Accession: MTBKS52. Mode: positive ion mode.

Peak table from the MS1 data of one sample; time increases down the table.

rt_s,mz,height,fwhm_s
992,789.594,1.2e1,5
993,567.569,5.1e1,4
993,510.498,4.3e1,7
993,629.576,3.9e1,9
993,549.503,3.6e1,4
993,535.506,3.2e1,4
993,583.603,3.1e1,4
993,531.463,3.0e1,5
993,494.472,2.3e1,3
993,335.288,2.0e1,5
993,136.026,1.8e1,6
993,143.958,1.7e1,5
993,607.602,5.6e1,5
993,610.194,5.4e1,10
993,706.699,4.4e1,4
993,675.645,3.7e1,6
993,102.074,1.3e1,6
994,538.538,5.5e1,6
994,657.600,2.9e1,8
994,523.495,2.7e1,8
994,528.547,2.0e1,4
994,639.226,1.6e1,4
994,676.677,5.5e1,14
994,633.614,4.9e1,4
994,612.521,3.8e1,4
994,401.288,3.4e1,5
994,625.653,3.3e1,5
994,484.385,2.6e1,6
994,697.643,2.1e1,6
994,466.431,1.7e1,6
994,715.613,1.5e1,5
995,579.566,6.0e1,21
995,674.653,5.3e1,25
995,548.521,4.6e1,21
995,616.586,4.6e1,3
995,563.522,4.2e1,5
995,549.521,4.2e1,10
995,341.278,1.8e1,6
995,588.546,5.4e1,6
995,688.667,4.7e1,8
